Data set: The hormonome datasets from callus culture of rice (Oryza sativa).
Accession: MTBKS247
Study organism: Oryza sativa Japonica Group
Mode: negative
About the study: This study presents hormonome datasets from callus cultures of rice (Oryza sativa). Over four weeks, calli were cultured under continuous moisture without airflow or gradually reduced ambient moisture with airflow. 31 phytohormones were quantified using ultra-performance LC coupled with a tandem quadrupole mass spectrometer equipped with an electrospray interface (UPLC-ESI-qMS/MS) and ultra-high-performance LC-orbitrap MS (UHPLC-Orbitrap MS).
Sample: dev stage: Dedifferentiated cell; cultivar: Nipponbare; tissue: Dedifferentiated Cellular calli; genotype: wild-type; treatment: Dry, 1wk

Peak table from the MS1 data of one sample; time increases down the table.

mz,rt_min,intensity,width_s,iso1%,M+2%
333.168,17.99,1.8e6,8,-,-
331.095,18.07,1.8e3,4,-,-
333.219,18.07,3.6e3,8,-,-
333.101,18.10,3.1e3,9,-,-
331.192,18.11,4.3e3,10,-,-
331.205,18.11,3.7e3,15,-,-
333.284,18.11,2.0e3,3,-,-
331.000,18.12,1.2e4,51,-,-
333.208,18.17,5.3e4,8,-,-
333.255,18.18,7.1e3,6,-,-
331.249,18.19,2.0e5,7,-,-
333.192,18.26,3.1e4,11,-,-
333.229,18.26,4.4e3,18,-,-
331.104,18.27,5.0e3,38,-,-
331.123,18.28,2.6e4,8,-,-
333.119,18.28,4.0e3,28,-,-
331.192,18.29,3.3e3,12,-,-
333.219,18.29,3.6e3,11,-,-
331.204,18.36,6.8e3,11,-,-
331.156,18.38,1.4e4,10,-,-
331.131,18.40,2.7e3,8,-,-
333.255,18.45,1.6e3,4,-,-
331.192,18.46,2.0e3,2,-,-
333.182,18.46,3.1e3,3,-,-
328.149,18.53,2.0e3,3,-,-
322.130,18.53,1.0e5,6,-,-
328.121,18.54,3.3e3,18,-,-
322.150,18.59,2.6e3,8,-,-
328.185,18.60,1.9e4,12,-,-
328.177,18.66,7.7e3,19,-,-
328.167,18.68,1.5e3,2,-,-
322.115,18.77,1.7e3,2,-,-
328.196,18.80,1.7e3,2,-,-
322.130,18.80,6.1e4,8,-,-
328.242,18.82,3.1e3,3,-,-
328.140,18.82,6.4e3,12,-,-
328.196,18.86,2.0e3,3,-,-
322.150,18.86,1.7e3,2,-,-
328.121,18.87,2.4e3,2,-,-
328.242,18.89,2.5e3,3,-,-
322.150,18.91,2.0e3,4,-,-
322.187,18.94,3.8e3,9,-,-
322.139,18.95,1.5e3,4,-,-
328.157,18.98,1.9e3,6,-,-
322.203,19.01,5.2e4,8,-,-
322.239,19.06,1.2e3,3,-,-
328.087,19.08,2.2e3,5,-,-
328.157,19.10,2.2e3,6,-,-
322.130,19.12,1.3e5,9,-,-
328.149,19.12,3.4e3,11,-,-
322.094,19.19,3.2e3,8,-,-
322.151,19.22,2.1e3,6,-,-
328.222,19.25,7.9e5,14,-,-
322.175,19.33,1.5e4,20,-,-
328.177,19.37,6.5e3,15,-,-
322.211,19.41,1.1e3,3,-,-
328.123,19.45,4.9e4,8,-,-
322.130,19.48,6.6e4,9,-,-
322.166,19.51,2.4e4,11,-,-
328.223,19.55,4.3e6,8,-,-
322.203,19.56,4.8e5,9,-,-
322.139,19.60,1.4e3,3,-,-
322.094,19.64,1.3e3,4,-,-
328.123,19.65,9.7e4,8,-,-
328.177,19.69,7.3e3,15,-,-
322.109,19.71,3.8e3,4,-,-
328.249,19.78,2.7e3,9,-,-
328.195,19.82,1.1e3,3,-,-
322.175,19.85,1.3e4,19,-,-
328.157,19.89,1.3e3,3,-,-
322.094,19.97,2.0e3,4,-,-
322.211,20.00,2.5e3,9,-,-
322.151,20.01,1.6e3,3,-,-
328.149,20.01,3.9e3,11,-,-
322.137,20.05,1.8e4,8,-,-
328.123,20.08,3.3e4,9,-,-
322.094,20.10,1.1e3,2,-,-
322.259,20.15,1.5e3,3,-,-
322.212,20.15,1.3e3,2,-,-
328.140,20.17,8.2e3,11,-,-
322.187,20.21,1.7e4,7,-,-
322.094,20.29,1.3e3,4,-,-
322.130,20.30,4.2e3,19,-,-
322.211,20.31,1.1e3,4,-,-
322.115,20.36,1.2e3,2,-,-
322.150,20.37,2.6e3,9,-,-
328.167,20.38,1.0e3,2,-,-
